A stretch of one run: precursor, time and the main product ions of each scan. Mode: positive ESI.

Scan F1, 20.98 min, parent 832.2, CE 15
strong (>30%): 221.1 267.0 281.0 355.1
medium (5-30%): 147.1 282.0 341.0 356.1 357.1 832.2

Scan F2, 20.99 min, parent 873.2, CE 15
strong (>30%): 52.4 67.2 125.4 212.6 352.4 400.3 408.4 623.9 625.4 656.1

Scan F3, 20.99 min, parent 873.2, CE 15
strong (>30%): 96.6 127.7 279.6 348.0 368.6 418.5 439.9 442.5 636.8 701.7

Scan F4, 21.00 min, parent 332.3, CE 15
strong (>30%): 240.3 332.3
medium (5-30%): 91.1 138.9 241.3
weak (<5%): 176.2 188.6 253.7 298.9 305.8

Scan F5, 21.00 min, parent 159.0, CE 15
strong (>30%): 55.9 60.4 96.5 97.0 111.0 142.7

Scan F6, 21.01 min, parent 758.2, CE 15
strong (>30%): 281.0 341.0
medium (5-30%): 147.1 221.1 222.1 282.0 355.1 415.0 503.1 758.2

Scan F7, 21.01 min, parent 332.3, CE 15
strong (>30%): 240.3 332.3
medium (5-30%): 91.1 241.3

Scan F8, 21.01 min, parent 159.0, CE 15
strong (>30%): 108.8 114.1 115.0 117.0 129.0 133.1 138.9 159.0

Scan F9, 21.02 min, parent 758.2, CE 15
strong (>30%): 281.0 341.0
medium (5-30%): 147.1 207.0 282.0 343.0 355.1 415.0 429.1 758.2

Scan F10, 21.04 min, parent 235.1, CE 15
strong (>30%): 53.2 65.5 74.0 74.0 85.3 94.5 122.5 127.2 192.0 203.2

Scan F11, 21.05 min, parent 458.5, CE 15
strong (>30%): 212.2 366.4 458.5
medium (5-30%): 179.3 240.4 281.6 310.9 323.4 367.4 379.0

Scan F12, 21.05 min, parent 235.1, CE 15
strong (>30%): 124.2 138.9 157.0 169.0 179.0 189.7 227.9 229.0 235.1

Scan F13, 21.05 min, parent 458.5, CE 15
strong (>30%): 366.4 366.4 458.5 458.5
medium (5-30%): 71.1 181.0 212.2 341.0 366.4 458.2

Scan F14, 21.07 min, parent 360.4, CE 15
strong (>30%): 268.3 360.4
medium (5-30%): 76.3 91.1 109.2 147.5 174.1 289.9 339.2 351.3

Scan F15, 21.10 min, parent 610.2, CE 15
strong (>30%): 221.1 267.0 281.0 355.1 356.1
medium (5-30%): 73.0 147.1 268.0 282.0 357.1

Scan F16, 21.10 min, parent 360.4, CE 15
strong (>30%): 360.4
medium (5-30%): 91.1 268.3 360.1
weak (<5%): 198.1 256.8 269.3 279.1 284.6 303.2

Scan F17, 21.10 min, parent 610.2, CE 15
strong (>30%): 267.0 355.1 356.1
medium (5-30%): 147.1 221.1 268.0 281.0 281.0 357.1 401.0

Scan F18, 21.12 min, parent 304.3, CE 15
strong (>30%): 91.1 97.2 153.7 179.5 202.0 212.2 213.2 304.3
medium (5-30%): 80.1 126.6

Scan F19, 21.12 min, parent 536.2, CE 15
strong (>30%): 147.1 281.0
medium (5-30%): 207.0 249.0 282.0 284.0 327.0 327.0 328.0 344.4

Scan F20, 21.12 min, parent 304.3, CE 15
strong (>30%): 91.1 212.2 304.3
medium (5-30%): 103.5 136.1 138.9 209.1 217.4 244.9 267.0

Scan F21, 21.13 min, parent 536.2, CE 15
strong (>30%): 147.1 281.0 281.0 327.0
medium (5-30%): 282.0 282.1 283.0 283.0 329.0 341.0

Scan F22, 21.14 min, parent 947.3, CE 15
strong (>30%): 62.7 62.9 168.8 206.2 229.0 567.3 615.7 773.0 859.7 892.9

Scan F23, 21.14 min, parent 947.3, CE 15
strong (>30%): 61.5 220.8 399.4 426.2 470.9 553.5 586.7 612.8 626.7 634.1

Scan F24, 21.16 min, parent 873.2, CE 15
strong (>30%): 81.9 135.0 148.2 187.4 234.7 340.0 474.5 637.6 726.0 850.2

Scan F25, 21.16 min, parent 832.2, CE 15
strong (>30%): 221.1 281.0 355.1 356.1 832.2
medium (5-30%): 147.1 222.1 267.0 341.0 342.0

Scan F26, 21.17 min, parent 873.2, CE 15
strong (>30%): 55.4 339.0 367.0 419.5 444.0 447.0 474.5 548.0 555.6 834.4

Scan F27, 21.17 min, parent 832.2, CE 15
strong (>30%): 221.1 281.0 355.1
medium (5-30%): 147.1 207.0 267.0 282.0 341.0 356.1 832.2

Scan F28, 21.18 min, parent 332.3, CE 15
strong (>30%): 240.3 332.3
medium (5-30%): 91.1
weak (<5%): 90.1 129.2 142.8 169.6 219.0 241.3 241.3

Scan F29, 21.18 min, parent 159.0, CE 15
strong (>30%): 93.6
medium (5-30%): 64.3 81.0 93.3 105.7 107.0 118.9 126.0 131.9 159.0

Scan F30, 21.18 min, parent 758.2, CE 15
strong (>30%): 221.1 281.0 341.0
medium (5-30%): 147.1 207.0 282.0 342.0 429.1 503.1 758.2

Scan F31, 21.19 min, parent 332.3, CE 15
strong (>30%): 240.3 332.3
medium (5-30%): 91.1 241.3
weak (<5%): 92.1 138.9 159.0 191.0

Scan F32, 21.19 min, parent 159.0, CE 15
strong (>30%): 50.4 87.0 117.0 129.0 141.0

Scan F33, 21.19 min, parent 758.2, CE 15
strong (>30%): 221.1 281.0 341.0
medium (5-30%): 147.1 207.0 282.0 342.0 415.0 429.1 758.2

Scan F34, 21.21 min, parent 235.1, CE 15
strong (>30%): 62.9 64.1 65.8 67.0 109.0 109.7 127.6 153.3 172.6 217.6

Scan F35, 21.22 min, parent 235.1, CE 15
strong (>30%): 59.3 62.1 66.1 67.5 163.6 176.3 208.7 212.1 220.6 230.3

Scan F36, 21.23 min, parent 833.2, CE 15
strong (>30%): 221.1 281.0 355.1 356.1 833.2
medium (5-30%): 267.0 327.0 341.0 357.1 475.6

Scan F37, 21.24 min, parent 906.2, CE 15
strong (>30%): 147.1 221.1 267.0 281.0 341.0 355.1 355.1 356.1
medium (5-30%): 430.1 906.2

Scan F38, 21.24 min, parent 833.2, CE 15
strong (>30%): 281.0 355.1 356.1 833.2
medium (5-30%): 221.1 268.0 341.0 342.0 357.1 429.1

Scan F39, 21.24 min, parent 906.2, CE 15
strong (>30%): 207.0 221.1 267.0 341.0 355.1 429.1 906.2
medium (5-30%): 281.0 356.1 430.1

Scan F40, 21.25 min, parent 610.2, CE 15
strong (>30%): 221.1 267.0 281.0 355.1 356.1
medium (5-30%): 147.1 268.0 282.0 282.0 357.1

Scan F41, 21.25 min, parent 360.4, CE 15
strong (>30%): 268.3 360.4
medium (5-30%): 91.1 146.2 268.3 269.3 269.3 269.3 279.1 290.2

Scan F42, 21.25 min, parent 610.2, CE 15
strong (>30%): 221.1 267.0 281.0 355.1 356.1
medium (5-30%): 147.1 268.0 282.0 357.1 401.0

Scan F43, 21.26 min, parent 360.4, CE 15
strong (>30%): 268.3 360.4
medium (5-30%): 91.1 157.4 269.3 279.1 316.9 360.4
weak (<5%): 91.0

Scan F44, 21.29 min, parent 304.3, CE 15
strong (>30%): 83.5 85.3 91.1 108.2 178.5 181.7 189.2 212.2 226.3 304.3

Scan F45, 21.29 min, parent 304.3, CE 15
strong (>30%): 91.1 212.2 294.2 304.3 304.3
medium (5-30%): 58.1 122.2 230.1 267.3 301.9

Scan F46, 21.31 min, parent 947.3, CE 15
strong (>30%): 69.4 159.1 370.5 411.7 513.2 537.2 549.4 660.3 830.3 832.2

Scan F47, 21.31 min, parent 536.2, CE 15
strong (>30%): 147.1 281.0 283.0
medium (5-30%): 73.0 265.0 281.1 327.0 341.0 352.7 415.0

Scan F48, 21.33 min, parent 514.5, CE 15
strong (>30%): 240.3 422.5 514.5 514.5
medium (5-30%): 178.9 197.1 226.2 226.3 422.5 423.5

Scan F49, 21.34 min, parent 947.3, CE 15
strong (>30%): 83.4 251.0 283.3 306.0 325.9 442.2 551.1 694.9 863.0 947.3

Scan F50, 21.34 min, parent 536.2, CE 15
strong (>30%): 281.0 283.0 327.0
medium (5-30%): 73.0 147.1 207.0 221.1 282.0 328.0 342.0

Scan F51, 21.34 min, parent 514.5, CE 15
strong (>30%): 422.5 514.5
medium (5-30%): 240.3 254.3 423.5 423.5
weak (<5%): 228.3 241.3 268.3 387.1

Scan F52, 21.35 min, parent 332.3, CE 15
strong (>30%): 240.3 332.3
medium (5-30%): 91.1 241.3
weak (<5%): 105.8 115.9 124.1 139.0 175.5 262.0

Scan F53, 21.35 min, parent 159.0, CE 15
strong (>30%): 55.6 77.0 78.9 79.0 79.0 123.5 123.9 126.1 126.4 147.9

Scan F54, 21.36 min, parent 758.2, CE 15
strong (>30%): 221.1 281.0 341.0 758.2
medium (5-30%): 147.1 207.0 282.0 343.0 355.1 503.1

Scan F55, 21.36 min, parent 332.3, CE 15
strong (>30%): 240.3 332.3
medium (5-30%): 91.1 241.3
weak (<5%): 91.2 138.9 165.0

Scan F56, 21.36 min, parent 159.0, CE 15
strong (>30%): 50.2 70.5 88.0 131.0 159.0 159.1

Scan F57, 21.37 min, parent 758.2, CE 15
strong (>30%): 281.0 341.0
medium (5-30%): 147.1 207.0 221.1 282.0 342.0 355.1 415.0 758.2

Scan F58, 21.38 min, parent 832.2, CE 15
strong (>30%): 221.1 281.0 355.1 356.1
medium (5-30%): 267.0 267.0 282.0 341.0 357.1 832.2

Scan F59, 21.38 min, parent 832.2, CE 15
strong (>30%): 221.1 281.0 355.1 415.0
medium (5-30%): 267.0 282.0 341.0 356.1 357.1 832.2

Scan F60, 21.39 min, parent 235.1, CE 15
strong (>30%): 63.9 78.6 79.9 88.6 93.2 123.6 137.0 175.9 182.7 186.0

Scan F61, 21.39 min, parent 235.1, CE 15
strong (>30%): 53.0 63.9 67.4 101.5 136.1 138.9 139.8 144.7 150.0 217.0

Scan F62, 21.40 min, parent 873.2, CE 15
strong (>30%): 72.3 145.7 158.8 190.2 210.8 273.1 322.0 389.3 430.1 674.6

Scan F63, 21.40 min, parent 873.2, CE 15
strong (>30%): 304.0 345.6 514.5 552.0 639.9
medium (5-30%): 389.3 552.6 565.8 628.2 765.1

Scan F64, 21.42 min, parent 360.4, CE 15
strong (>30%): 268.3 360.4
medium (5-30%): 91.1 92.1 269.3 269.3
weak (<5%): 118.1 280.6

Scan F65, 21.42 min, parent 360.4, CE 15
strong (>30%): 268.3 360.4
medium (5-30%): 58.1 91.1 141.0 268.3 269.3
weak (<5%): 240.1 300.2

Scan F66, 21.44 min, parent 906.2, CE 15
strong (>30%): 207.0 221.1 281.0 282.0 341.0 355.1 356.1 429.1 429.1 906.2

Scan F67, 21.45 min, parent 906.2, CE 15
strong (>30%): 207.0 281.0 341.0 342.0 355.1 356.1 429.1
medium (5-30%): 221.1 431.1 906.2

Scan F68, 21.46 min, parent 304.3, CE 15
strong (>30%): 56.0 74.1 200.1 212.2 304.3
medium (5-30%): 52.4 90.6 199.3 208.2 304.3

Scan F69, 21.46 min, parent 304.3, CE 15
strong (>30%): 91.1 212.2 304.3
medium (5-30%): 112.1 157.0 159.0 232.9 239.9 275.9 304.3

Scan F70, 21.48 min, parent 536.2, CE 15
strong (>30%): 281.0
medium (5-30%): 69.5 73.5 147.1 167.6 221.1 282.0 283.0 327.0 520.9

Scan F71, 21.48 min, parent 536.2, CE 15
strong (>30%): 281.0 282.0
medium (5-30%): 73.0 207.0 221.1 283.0 327.0 328.0 358.6 417.0

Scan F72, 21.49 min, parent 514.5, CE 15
strong (>30%): 422.5 514.5
medium (5-30%): 55.8 57.5 66.9 133.4 240.3 371.1 418.5 453.2

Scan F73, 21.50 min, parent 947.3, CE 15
strong (>30%): 285.1 353.5 394.3 475.9 515.0 653.4 702.6 706.9 875.6 922.6

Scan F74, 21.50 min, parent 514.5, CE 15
strong (>30%): 422.5 514.5
medium (5-30%): 207.0 240.3 241.3 382.6 423.5 505.2 512.2 514.5

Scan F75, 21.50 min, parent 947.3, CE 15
strong (>30%): 112.9 251.0 353.1 355.1 437.5 575.4 644.1 720.3 895.1 906.3

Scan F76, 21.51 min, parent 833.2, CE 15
strong (>30%): 221.1 267.0 281.0 355.1 356.1 357.1 833.2
medium (5-30%): 207.0 327.0 401.0

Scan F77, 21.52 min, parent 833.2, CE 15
strong (>30%): 221.1 281.0 355.1 356.1 833.2
medium (5-30%): 73.0 207.0 267.0 341.0 357.1

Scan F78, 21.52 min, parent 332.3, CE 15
strong (>30%): 91.1 240.3 332.3
medium (5-30%): 219.0
weak (<5%): 56.1 92.1 142.1 211.3 241.3 261.1

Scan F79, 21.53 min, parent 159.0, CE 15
strong (>30%): 60.4 66.5 73.3 129.0 154.0
medium (5-30%): 95.4 113.6 131.0 134.5 141.0

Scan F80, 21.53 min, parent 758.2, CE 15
strong (>30%): 281.0 341.0
medium (5-30%): 147.1 207.0 221.1 282.0 416.0 429.1 503.1 758.2

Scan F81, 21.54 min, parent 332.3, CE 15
strong (>30%): 240.3 332.3
medium (5-30%): 91.1 137.8 241.3
weak (<5%): 58.1 138.9 149.0 195.0

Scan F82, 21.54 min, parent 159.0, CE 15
strong (>30%): 68.4 75.1 80.4 81.1

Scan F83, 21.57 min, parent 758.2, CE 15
strong (>30%): 281.0 341.0
medium (5-30%): 147.1 282.0 342.0 355.1 415.0 429.1 503.1 758.2

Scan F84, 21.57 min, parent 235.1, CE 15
strong (>30%): 52.4 63.0 67.8 71.4 96.7 106.4 146.0 166.2 166.6 209.7

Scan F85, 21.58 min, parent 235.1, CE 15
strong (>30%): 91.9 120.3 149.1 150.1 158.1 171.5 189.3 202.8 213.8 221.2

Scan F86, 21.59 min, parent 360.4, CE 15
strong (>30%): 268.3 360.4
medium (5-30%): 58.1 91.1 269.3 350.7
weak (<5%): 92.1 209.7 347.8 349.5

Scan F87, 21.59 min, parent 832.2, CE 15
strong (>30%): 221.1 281.0 341.0 355.1 356.1
medium (5-30%): 147.1 222.1 267.0 283.0 832.2

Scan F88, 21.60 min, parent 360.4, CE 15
strong (>30%): 91.1 268.3 360.4
medium (5-30%): 139.2 269.3
weak (<5%): 58.1 181.0 183.0 360.2 360.7

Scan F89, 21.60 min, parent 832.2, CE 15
strong (>30%): 221.1 281.0 355.1 356.1
medium (5-30%): 147.1 207.0 267.0 357.1 832.2 832.2

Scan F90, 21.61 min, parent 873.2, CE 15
strong (>30%): 56.8 154.2 159.7 164.2 180.9 287.0 302.6 367.5 490.8 830.1

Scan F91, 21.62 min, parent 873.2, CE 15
strong (>30%): 101.4 274.5 312.5 419.5 437.9 474.5 527.8 599.4 721.5 728.6

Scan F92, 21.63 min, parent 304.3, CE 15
strong (>30%): 56.7 69.1 91.1 212.2 304.3
medium (5-30%): 54.9 109.7 127.0 141.8 148.9

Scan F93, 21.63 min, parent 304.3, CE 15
strong (>30%): 304.3
medium (5-30%): 91.1 91.1 188.4 189.0 194.1 194.2 212.2 217.6 223.8

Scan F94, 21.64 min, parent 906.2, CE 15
strong (>30%): 207.0 221.1 281.0 341.0 342.0 355.1 356.1 429.1 430.1 906.2

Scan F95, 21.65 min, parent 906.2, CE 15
strong (>30%): 221.1 281.0 341.0 355.1 356.1 429.1 430.1 906.2
medium (5-30%): 207.0 430.1

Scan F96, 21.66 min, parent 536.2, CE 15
strong (>30%): 147.1 265.0 281.0 281.0 282.0 327.0 341.0 415.0 450.8
medium (5-30%): 328.0

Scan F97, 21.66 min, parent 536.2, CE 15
strong (>30%): 281.0 282.0
medium (5-30%): 147.1 148.1 283.0 300.2 327.0 327.0 341.0 415.0

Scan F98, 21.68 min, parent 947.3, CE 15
strong (>30%): 55.1 123.5 179.7 215.3 259.4 260.5 377.1 594.0 796.4 857.3

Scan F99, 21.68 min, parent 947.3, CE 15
strong (>30%): 192.3 243.9 306.0 439.1 489.1 673.0 714.0 818.2 827.6 914.3

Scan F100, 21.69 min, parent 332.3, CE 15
strong (>30%): 240.3 332.3
medium (5-30%): 91.1 241.3
weak (<5%): 96.2 138.9 165.0 241.3 272.5 317.2

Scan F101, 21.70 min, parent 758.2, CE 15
strong (>30%): 281.0 282.0 341.0
medium (5-30%): 147.1 207.0 221.1 283.0 355.1 503.1 758.2

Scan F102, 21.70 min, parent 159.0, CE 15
strong (>30%): 78.4 88.3 105.0 111.4 113.0 117.0 117.2 118.0 153.7 153.9

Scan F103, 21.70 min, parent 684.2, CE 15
strong (>30%): 341.0 342.0 355.1 429.1
medium (5-30%): 147.1 207.0 221.1 267.0 281.0 684.2

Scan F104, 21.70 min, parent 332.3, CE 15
strong (>30%): 240.3 332.3
medium (5-30%): 91.1 241.3
weak (<5%): 92.1 138.9

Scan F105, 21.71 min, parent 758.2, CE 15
strong (>30%): 281.0 282.0 341.0
medium (5-30%): 147.1 207.0 221.1 283.0 355.1 429.1 758.2

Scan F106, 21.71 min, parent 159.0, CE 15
strong (>30%): 63.0 80.0 80.3 144.1

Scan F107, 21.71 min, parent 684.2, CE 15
strong (>30%): 221.1 267.0 341.0 355.1 429.1
medium (5-30%): 207.0 342.0 343.0 430.1 684.2

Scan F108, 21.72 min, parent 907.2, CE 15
strong (>30%): 221.1 281.0 341.0 355.1 356.1 429.1 431.1 907.2
medium (5-30%): 207.0 430.1

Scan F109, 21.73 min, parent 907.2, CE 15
strong (>30%): 207.0 221.1 281.0 341.0 342.0 355.1 356.1 429.1
medium (5-30%): 357.1 907.2

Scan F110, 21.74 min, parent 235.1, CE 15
strong (>30%): 50.1 71.3 84.1 85.4 93.7 98.6 107.6 179.7 186.1 211.3

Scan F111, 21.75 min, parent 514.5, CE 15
strong (>30%): 422.5 514.5
medium (5-30%): 223.9 226.2 240.3 361.1 364.2 384.6 423.5 458.4

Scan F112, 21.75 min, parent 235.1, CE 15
strong (>30%): 56.3 57.7 117.7 120.9 138.9 149.9 215.9

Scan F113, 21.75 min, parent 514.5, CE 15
strong (>30%): 422.5 422.5 514.5
medium (5-30%): 240.3 240.3 287.3 301.9 410.3 423.5 423.5

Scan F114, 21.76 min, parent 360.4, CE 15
strong (>30%): 268.3 360.4
medium (5-30%): 91.1 266.9 269.3 286.1 357.4
weak (<5%): 247.8 280.4 348.0

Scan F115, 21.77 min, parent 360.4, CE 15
strong (>30%): 360.4
medium (5-30%): 91.1 268.3 268.3 269.3 337.5
weak (<5%): 91.1 146.1 209.4 326.3

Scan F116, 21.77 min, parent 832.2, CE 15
strong (>30%): 221.1 267.0 281.0 355.1 356.1
medium (5-30%): 207.0 341.0 357.1 415.0 832.2

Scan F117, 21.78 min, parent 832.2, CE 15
strong (>30%): 221.1 281.0 355.1 356.1 832.2
medium (5-30%): 147.1 267.0 282.0 341.0 357.1

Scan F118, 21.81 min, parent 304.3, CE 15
strong (>30%): 91.1 212.2 304.3
medium (5-30%): 79.2 89.1 91.1 130.6 144.1 145.3 247.4

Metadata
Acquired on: Waters SYNAPT G2-S
